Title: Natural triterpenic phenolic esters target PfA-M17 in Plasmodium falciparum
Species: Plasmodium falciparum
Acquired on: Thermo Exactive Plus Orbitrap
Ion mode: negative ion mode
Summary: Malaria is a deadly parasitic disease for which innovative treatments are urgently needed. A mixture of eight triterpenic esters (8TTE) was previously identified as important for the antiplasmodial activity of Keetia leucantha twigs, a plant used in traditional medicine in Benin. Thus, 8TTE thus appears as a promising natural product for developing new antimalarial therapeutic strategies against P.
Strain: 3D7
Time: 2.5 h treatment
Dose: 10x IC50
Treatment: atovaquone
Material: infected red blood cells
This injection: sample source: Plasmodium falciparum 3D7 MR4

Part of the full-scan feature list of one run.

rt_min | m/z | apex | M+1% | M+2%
18.29 | 365.244 | 1.3e6 | 22 | -
18.29 | 468.344 | 1.2e6 | 27 | -
18.29 | 468.180 | 1.2e6 | 25 | -
18.29 | 328.285 | 1.1e6 | 19 | -
18.29 | 511.374 | 9.7e5 | 23 | 16
18.29 | 487.338 | 9.5e5 | 28 | -
18.29 | 283.155 | 7.8e5 | - | -
18.29 | 267.124 | 5.4e5 | - | -
18.29 | 540.401 | 4.6e5 | - | -
18.30 | 451.317 | 4.6e6 | 26 | -
18.30 | 475.353 | 3.8e6 | 30 | -
18.30 | 326.197 | 1.9e6 | - | -
18.30 | 481.364 | 1.1e6 | 26 | 21
18.30 | 412.270 | 9.4e5 | 27 | -
18.30 | 482.359 | 8.9e5 | 27 | -
18.30 | 313.176 | 5.8e5 | - | -
18.30 | 497.323 | 5.7e5 | 26 | -
18.30 | 521.359 | 4.7e5 | - | -
18.31 | 286.238 | 1.3e6 | 17 | -
18.31 | 260.150 | 1.1e6 | - | -
18.31 | 411.322 | 6.3e5 | 27 | -
18.31 | 354.264 | 5.3e5 | - | -
18.31 | 481.400 | 4.8e5 | - | -
18.32 | 421.307 | 2.0e6 | 26 | -
18.32 | 301.212 | 1.5e6 | 17 | -
18.32 | 482.323 | 1.4e6 | 27 | -
18.32 | 284.150 | 1.3e6 | 15 | -
18.32 | 285.181 | 1.2e6 | - | -
18.32 | 506.359 | 1.1e6 | 29 | -
18.32 | 279.207 | 8.9e5 | 18 | -
18.32 | 425.338 | 8.5e5 | 25 | -
18.32 | 342.301 | 5.4e5 | - | -
18.32 | 327.265 | 4.8e5 | - | -
18.33 | 352.249 | 4.5e6 | 22 | -
18.33 | 468.307 | 3.1e6 | 25 | 12
18.33 | 368.316 | 1.2e6 | 20 | 24
18.33 | 526.422 | 8.1e5 | 27 | -
18.33 | 340.249 | 6.3e5 | - | -
18.33 | 277.132 | 5.5e5 | - | -
18.33 | 351.265 | 4.7e5 | - | -
18.34 | 536.370 | 1.1e6 | 27 | -
18.34 | 452.313 | 9.8e5 | 31 | -
18.34 | 383.255 | 7.2e5 | - | -
18.35 | 270.206 | 2.5e6 | - | -
18.35 | 469.291 | 1.1e6 | 27 | -
18.35 | 457.401 | 8.2e5 | 26 | -
18.35 | 293.187 | 6.8e5 | - | -
18.35 | 370.259 | 6.7e5 | - | -
18.35 | 362.218 | 6.6e5 | - | -
18.35 | 345.195 | 4.5e5 | - | -
18.36 | 251.176 | 2.3e6 | 15 | -
18.36 | 438.286 | 1.9e6 | 26 | -
18.36 | 369.312 | 1.2e6 | 23 | -
18.36 | 493.328 | 6.0e5 | - | -
18.36 | 329.208 | 5.6e5 | - | -
18.36 | 474.307 | 4.7e5 | - | -
18.37 | 298.166 | 2.6e6 | 17 | -
18.37 | 468.116 | 1.3e6 | 53 | -
18.39 | 440.301 | 7.2e5 | 22 | -
18.39 | 332.223 | 5.2e5 | - | -
18.40 | 437.301 | 4.3e6 | 25 | 4
18.40 | 311.197 | 2.2e6 | 17 | -
18.40 | 454.281 | 1.1e6 | 23 | -
18.40 | 509.322 | 8.0e5 | 24 | -
18.41 | 395.291 | 3.1e6 | 24 | -
18.41 | 453.333 | 1.5e6 | 26 | -
18.41 | 456.296 | 1.4e6 | 22 | -
18.41 | 937.239 | 1.4e6 | 52 | 16
18.41 | 296.222 | 1.4e6 | 18 | -
18.41 | 526.338 | 6.9e5 | 27 | -
18.41 | 459.296 | 5.8e5 | - | -
18.41 | 556.359 | 5.5e5 | 30 | -
18.42 | 528.353 | 3.3e6 | 28 | -
18.42 | 523.338 | 2.1e6 | 31 | -
18.42 | 266.139 | 2.1e6 | 16 | -
18.42 | 298.192 | 5.4e5 | - | -
18.43 | 595.395 | 1.4e6 | 31 | -
18.43 | 304.192 | 7.1e5 | - | -
18.43 | 612.421 | 5.0e5 | 35 | -
18.43 | 471.343 | 1.2e6 | 25 | -
18.43 | 485.359 | 6.1e5 | 28 | -
18.44 | 469.327 | 3.6e6 | 26 | -
18.44 | 527.369 | 1.3e6 | 30 | -
18.44 | 409.306 | 7.6e5 | 25 | -
18.44 | 708.552 | 5.2e5 | 35 | -
18.44 | 337.286 | 5.0e5 | - | -
18.45 | 428.312 | 1.5e6 | 25 | -
18.45 | 541.385 | 1.3e6 | 26 | 12
18.45 | 334.178 | 1.3e6 | 16 | 31
18.45 | 553.385 | 7.0e5 | 23 | -
18.45 | 567.400 | 5.7e5 | 29 | -
18.45 | 332.207 | 4.5e5 | - | -
18.46 | 314.197 | 4.4e6 | 18 | -
18.46 | 344.243 | 1.9e6 | 20 | -
18.46 | 526.385 | 9.9e5 | 29 | -
18.46 | 598.442 | 7.2e5 | 37 | -
18.46 | 545.380 | 6.1e5 | 29 | -
18.46 | 384.275 | 5.5e5 | - | -
18.46 | 542.380 | 4.5e5 | 35 | -
18.47 | 368.243 | 1.6e6 | 22 | -
18.48 | 335.210 | 5.6e5 | - | -
18.49 | 557.380 | 9.6e5 | 25 | -
18.50 | 298.274 | 4.5e6 | 19 | -
18.50 | 294.243 | 7.3e5 | 21 | -
18.50 | 524.369 | 5.8e5 | 28 | -
18.50 | 250.181 | 5.6e5 | - | -
18.50 | 360.292 | 5.5e5 | - | -
18.50 | 601.406 | 5.4e5 | 29 | -
18.51 | 386.327 | 1.0e6 | 23 | -
18.51 | 485.323 | 7.5e5 | 23 | -
18.51 | 318.191 | 5.3e5 | - | -
18.51 | 444.296 | 4.9e5 | - | -
18.51 | 379.296 | 4.9e5 | - | -
18.53 | 469.364 | 8.4e5 | 30 | -
18.53 | 409.343 | 4.7e5 | - | -
18.54 | 356.207 | 3.9e6 | 20 | -
18.54 | 357.312 | 8.4e5 | 23 | -
18.54 | 319.215 | 6.4e5 | - | -
18.54 | 283.238 | 4.5e5 | - | -
18.55 | 285.181 | 8.4e5 | - | -
18.55 | 417.333 | 4.7e5 | - | -
18.56 | 525.390 | 1.6e6 | 27 | -
18.56 | 581.416 | 1.5e6 | 33 | -
18.56 | 424.306 | 1.4e6 | 26 | -
18.56 | 425.338 | 1.1e6 | 32 | -
18.56 | 331.238 | 5.7e5 | 33 | -
18.57 | 573.407 | 4.4e6 | 35 | 7
18.57 | 567.473 | 2.8e6 | 37 | 6
18.57 | 511.374 | 2.6e6 | 31 | -
18.57 | 370.259 | 2.3e6 | 21 | -
18.57 | 565.421 | 1.9e6 | 35 | -
18.57 | 510.390 | 1.9e6 | 34 | -
18.57 | 539.369 | 1.6e6 | 30 | -
18.57 | 495.343 | 1.2e6 | - | -
18.57 | 345.239 | 1.0e6 | - | -
18.57 | 583.468 | 8.2e5 | 34 | -
18.57 | 442.317 | 6.8e5 | 27 | -
18.57 | 510.343 | 6.3e5 | 23 | -
18.57 | 253.168 | 5.6e5 | - | -
18.57 | 493.364 | 5.1e5 | 37 | -
18.57 | 650.510 | 4.8e5 | 42 | -
18.58 | 318.183 | 3.7e6 | 18 | 35
18.58 | 492.332 | 1.6e6 | 29 | -
18.58 | 572.410 | 1.2e6 | - | -
18.58 | 453.369 | 9.5e5 | 30 | -
18.58 | 506.359 | 5.6e5 | 34 | -
18.58 | 498.343 | 5.3e5 | - | -
18.59 | 523.374 | 3.4e6 | 30 | -
18.59 | 284.150 | 1.9e6 | 15 | -
18.60 | 266.176 | 3.2e6 | 17 | -
18.61 | 567.437 | 1.1e6 | 34 | -
18.62 | 330.192 | 2.7e6 | 17 | -
18.62 | 382.307 | 6.1e5 | - | -
18.62 | 655.489 | 4.6e5 | - | -
18.64 | 312.217 | 3.4e6 | 19 | -
18.64 | 362.218 | 1.5e6 | 18 | -
18.64 | 269.187 | 1.3e6 | 16 | -
18.64 | 376.233 | 1.0e6 | 21 | -
18.64 | 299.197 | 9.5e5 | - | -
18.64 | 352.189 | 8.1e5 | - | -
18.64 | 338.174 | 6.5e5 | - | -
18.65 | 529.348 | 1.6e6 | 32 | -
18.65 | 526.338 | 4.9e5 | - | -
18.65 | 512.322 | 4.9e5 | - | -
18.66 | 329.244 | 4.5e6 | 20 | -
18.66 | 346.240 | 2.0e6 | 20 | -
18.66 | 328.176 | 1.7e6 | 18 | -
18.66 | 294.207 | 1.6e6 | 18 | -
18.66 | 513.390 | 5.1e5 | - | -
18.66 | 267.171 | 4.7e5 | - | -
18.67 | 367.296 | 4.3e6 | 24 | -
18.67 | 397.306 | 3.2e6 | 25 | -
18.67 | 346.276 | 3.0e6 | - | -
18.67 | 267.160 | 1.4e6 | - | -
18.67 | 291.171 | 1.4e6 | - | -
18.67 | 264.160 | 1.1e6 | - | -
18.67 | 325.213 | 1.0e6 | - | -
18.67 | 305.186 | 1.0e6 | - | -
18.67 | 497.395 | 9.7e5 | 29 | -
18.67 | 310.165 | 9.5e5 | - | -
18.67 | 439.317 | 8.9e5 | 27 | -
18.67 | 345.280 | 7.3e5 | - | -
18.67 | 292.155 | 6.6e5 | - | -
18.67 | 354.301 | 4.8e5 | - | -
18.67 | 422.291 | 4.8e5 | - | -
18.68 | 328.285 | 4.2e6 | 20 | -
18.68 | 456.296 | 2.0e6 | 22 | -
18.68 | 497.432 | 1.8e6 | 31 | -
18.68 | 353.048 | 9.7e5 | - | -
18.68 | 315.200 | 7.9e5 | - | -
18.69 | 306.134 | 3.3e6 | 18 | -
18.69 | 531.401 | 2.0e6 | 31 | -
18.69 | 413.301 | 1.1e6 | 26 | -
18.69 | 545.380 | 9.6e5 | 33 | -
18.69 | 475.338 | 8.4e5 | 28 | -
18.69 | 589.479 | 7.4e5 | - | -
18.69 | 251.176 | 5.9e5 | - | -
18.69 | 331.223 | 5.3e5 | - | -
18.69 | 501.354 | 5.2e5 | - | -
18.69 | 309.181 | 4.9e5 | - | -
18.69 | 470.395 | 4.5e5 | - | -
18.70 | 282.147 | 4.6e6 | 13 | 31
18.70 | 531.437 | 3.6e6 | 32 | 5
18.70 | 334.223 | 3.4e6 | 18 | -
18.70 | 474.354 | 1.3e6 | 27 | -
18.70 | 292.176 | 1.1e6 | - | -
18.70 | 294.218 | 1.0e6 | - | -
18.70 | 434.311 | 6.7e5 | - | -
18.70 | 374.254 | 5.8e5 | - | -
18.70 | 547.432 | 5.2e5 | - | -
18.70 | 280.155 | 4.6e5 | - | -
18.70 | 279.160 | 4.5e5 | - | -
18.71 | 390.285 | 1.5e6 | 24 | -
18.71 | 453.333 | 6.0e5 | - | -
18.71 | 536.369 | 5.9e5 | - | -
18.71 | 556.395 | 5.4e5 | - | -
18.72 | 523.374 | 1.9e6 | - | -
18.72 | 252.160 | 1.8e6 | 18 | -
18.72 | 580.468 | 1.3e6 | 33 | -
18.72 | 515.369 | 7.9e5 | 27 | -
18.72 | 350.233 | 5.2e5 | - | -
18.73 | 470.323 | 2.2e6 | 24 | -
18.73 | 467.312 | 1.6e6 | 27 | -
18.73 | 484.338 | 8.0e5 | 32 | -
18.73 | 481.328 | 3.7e6 | 27 | -
18.73 | 357.275 | 2.3e6 | 21 | -
18.73 | 304.176 | 1.3e6 | 17 | -
18.73 | 521.359 | 9.3e5 | 30 | -
18.73 | 346.184 | 7.7e5 | - | -
18.73 | 464.312 | 6.1e5 | - | -
18.73 | 545.452 | 5.9e5 | 32 | -
18.74 | 346.223 | 3.8e6 | 17 | -
18.74 | 395.291 | 3.3e6 | 24 | -
18.74 | 519.343 | 2.4e6 | 32 | -
18.74 | 557.379 | 2.1e6 | 34 | -
18.74 | 297.170 | 1.8e6 | 18 | -
18.74 | 498.354 | 1.1e6 | 34 | -
18.74 | 595.396 | 8.8e5 | - | -
18.74 | 540.401 | 7.3e5 | - | -
18.74 | 303.192 | 6.1e5 | - | -
18.74 | 489.354 | 6.0e5 | 30 | -
18.74 | 254.212 | 5.0e5 | - | -
18.74 | 567.364 | 4.9e5 | - | -
18.74 | 312.228 | 4.7e5 | - | -
18.75 | 330.228 | 2.3e6 | 23 | -
18.75 | 451.353 | 2.0e6 | 27 | -
18.75 | 579.400 | 1.3e6 | 28 | -
18.75 | 358.204 | 1.3e6 | 28 | -
18.75 | 341.207 | 8.4e5 | - | -
18.75 | 565.385 | 6.8e5 | - | -
18.75 | 609.411 | 6.6e5 | - | -
18.75 | 551.369 | 6.3e5 | - | -
18.75 | 594.411 | 5.3e5 | - | -
18.75 | 609.374 | 4.5e5 | - | -
18.76 | 577.385 | 8.2e5 | - | -
18.77 | 257.187 | 2.7e6 | 14 | -
18.77 | 575.369 | 2.3e6 | 36 | -
18.77 | 613.405 | 2.0e6 | 36 | -
18.77 | 554.380 | 1.9e6 | 31 | -
18.77 | 538.385 | 1.3e6 | 26 | -
18.77 | 468.116 | 9.7e5 | 47 | -
18.77 | 279.207 | 8.7e5 | - | -
18.77 | 505.328 | 8.5e5 | - | -
18.77 | 592.395 | 5.8e5 | 35 | -
18.77 | 599.390 | 5.7e5 | - | -
18.78 | 258.170 | 3.3e6 | - | -
18.78 | 937.239 | 1.5e6 | 59 | 16
18.78 | 402.210 | 1.3e6 | 16 | -
18.78 | 610.405 | 9.2e5 | 34 | -
18.78 | 366.228 | 8.9e5 | 20 | -
18.78 | 373.140 | 7.6e5 | - | -
18.78 | 401.214 | 6.8e5 | - | -
18.78 | 266.212 | 5.7e5 | - | -
18.78 | 314.152 | 5.2e5 | - | -
18.78 | 321.218 | 5.0e5 | - | -
18.78 | 468.343 | 4.6e5 | - | -
18.79 | 301.212 | 3.4e6 | 18 | -
18.79 | 339.301 | 2.4e6 | 21 | -
18.79 | 596.427 | 1.3e6 | 31 | -
18.79 | 636.494 | 8.3e5 | 37 | -
18.79 | 290.197 | 7.6e5 | - | -
18.79 | 607.395 | 6.2e5 | - | -
18.79 | 568.395 | 5.8e5 | - | -
18.80 | 328.285 | 4.1e6 | 21 | -
18.80 | 271.202 | 9.8e5 | - | -
18.80 | 277.168 | 4.9e5 | - | -
18.81 | 420.275 | 3.0e6 | 25 | -
18.82 | 935.223 | 2.7e6 | 59 | -
18.82 | 383.291 | 2.4e6 | 23 | -
18.82 | 359.291 | 8.9e5 | - | -
18.83 | 352.249 | 4.3e6 | 20 | -
18.83 | 467.108 | 3.5e6 | 53 | -
18.83 | 400.306 | 3.0e6 | 26 | -
18.83 | 441.333 | 2.9e6 | 24 | -
18.83 | 354.264 | 2.8e6 | 19 | -
18.83 | 315.264 | 1.6e6 | 21 | -
18.83 | 452.301 | 1.3e6 | 27 | -
18.83 | 318.228 | 1.1e6 | - | -
18.83 | 384.275 | 1.1e6 | 22 | -
18.83 | 428.301 | 9.7e5 | 22 | -
18.83 | 382.259 | 9.5e5 | - | -
18.83 | 319.215 | 9.2e5 | - | -
18.83 | 477.369 | 9.2e5 | 29 | -
18.83 | 440.301 | 9.1e5 | 27 | -
18.83 | 441.369 | 6.9e5 | - | -
18.83 | 411.322 | 6.7e5 | - | -
18.83 | 444.296 | 5.5e5 | - | -
18.83 | 427.317 | 5.0e5 | - | -
18.84 | 426.322 | 2.1e6 | 26 | -
18.84 | 305.173 | 1.5e6 | 18 | -
18.84 | 566.452 | 1.0e6 | 41 | -
18.84 | 255.171 | 9.4e5 | - | -
18.84 | 396.275 | 7.7e5 | - | -
18.84 | 299.149 | 7.1e5 | - | -
18.84 | 426.286 | 4.6e5 | - | -
18.85 | 424.306 | 4.0e6 | 27 | -
18.85 | 368.243 | 2.8e6 | 21 | -
18.85 | 422.291 | 1.9e6 | 28 | -
18.85 | 437.301 | 1.1e6 | 27 | -
18.85 | 356.280 | 1.1e6 | 22 | -
18.85 | 438.285 | 1.1e6 | 26 | -
18.85 | 471.307 | 8.1e5 | - | -
18.85 | 510.390 | 7.0e5 | 31 | -
18.85 | 398.254 | 7.0e5 | - | -
18.85 | 283.239 | 6.6e5 | - | -
18.85 | 479.348 | 5.4e5 | - | -
18.85 | 455.348 | 5.2e5 | - | -
18.85 | 443.312 | 5.0e5 | - | -
18.86 | 329.208 | 1.9e6 | 20 | -
18.86 | 399.286 | 1.6e6 | 25 | -
18.86 | 439.353 | 8.1e5 | 27 | -
18.86 | 394.295 | 8.0e5 | - | -
18.86 | 398.290 | 6.3e5 | - | -
18.86 | 484.375 | 6.0e5 | - | -
18.87 | 442.317 | 3.9e6 | 27 | -
18.87 | 360.292 | 1.2e6 | 20 | -
18.87 | 368.280 | 9.5e5 | 22 | -
18.87 | 342.192 | 7.7e5 | - | -
18.87 | 383.255 | 4.0e6 | 22 | -
18.87 | 298.165 | 3.8e6 | 17 | -
18.87 | 439.317 | 2.0e6 | 24 | -
18.87 | 408.275 | 1.4e6 | 21 | -
18.88 | 397.306 | 4.2e6 | 23 | -
18.88 | 336.194 | 5.8e5 | - | -
18.89 | 293.187 | 1.4e6 | 19 | -
18.89 | 281.187 | 1.1e6 | - | -
18.89 | 317.208 | 9.8e5 | - | -
18.89 | 409.306 | 8.9e5 | 25 | -
18.89 | 340.285 | 4.8e5 | - | -
18.90 | 458.312 | 4.3e6 | 26 | -
18.90 | 297.170 | 1.7e6 | 17 | -
18.90 | 599.427 | 9.1e5 | 26 | -
18.91 | 342.301 | 4.7e6 | 22 | -
18.91 | 543.364 | 2.4e6 | 31 | -
18.91 | 482.359 | 1.0e6 | 28 | -
18.91 | 254.212 | 9.0e5 | - | -
18.91 | 299.186 | 5.4e5 | - | -
18.91 | 546.364 | 5.3e5 | - | -
18.92 | 327.228 | 4.5e6 | 18 | -
18.92 | 282.171 | 3.6e6 | 16 | -
18.92 | 352.189 | 2.7e6 | 17 | 34
18.92 | 291.184 | 1.8e6 | 16 | 29
18.92 | 267.207 | 1.5e6 | 16 | -
18.92 | 601.479 | 5.4e5 | - | -
18.92 | 404.264 | 4.7e5 | - | -
18.93 | 460.327 | 9.1e5 | - | -
18.94 | 255.207 | 3.9e6 | 16 | -
18.94 | 279.160 | 5.4e5 | - | -
18.95 | 308.259 | 2.6e6 | 19 | -
18.95 | 495.343 | 2.6e6 | 29 | -
18.95 | 410.290 | 2.4e6 | 26 | -
18.95 | 270.207 | 1.4e6 | 18 | -
18.95 | 412.306 | 1.4e6 | 26 | -
18.95 | 565.385 | 1.3e6 | 40 | -
18.95 | 369.312 | 9.1e5 | 23 | -
18.95 | 380.207 | 7.7e5 | - | -
18.95 | 386.291 | 6.5e5 | - | -
18.95 | 551.406 | 6.2e5 | - | -
18.95 | 304.212 | 5.4e5 | - | -
18.95 | 553.458 | 5.3e5 | - | -
18.95 | 483.416 | 4.8e5 | - | -
18.95 | 267.171 | 4.7e5 | - | -
18.95 | 470.348 | 4.6e5 | - | -
18.96 | 338.270 | 3.2e6 | 21 | -
18.96 | 304.168 | 2.4e6 | - | -
18.96 | 264.196 | 2.1e6 | 19 | -
18.96 | 559.395 | 1.6e6 | 29 | -
18.96 | 401.338 | 1.2e6 | 26 | -
18.96 | 306.165 | 7.8e5 | - | -
18.96 | 581.489 | 5.0e5 | - | -
18.96 | 607.468 | 4.9e5 | - | -
18.97 | 469.364 | 7.3e5 | 30 | -
18.98 | 541.385 | 1.1e6 | 30 | -
18.98 | 427.353 | 6.0e5 | - | -
18.98 | 543.401 | 5.1e5 | - | -
18.99 | 384.239 | 2.2e6 | 21 | -
18.99 | 368.316 | 1.5e6 | 22 | -
18.99 | 527.406 | 6.7e5 | - | -
19.00 | 579.400 | 2.8e6 | 35 | -
19.00 | 498.391 | 2.0e6 | 26 | -
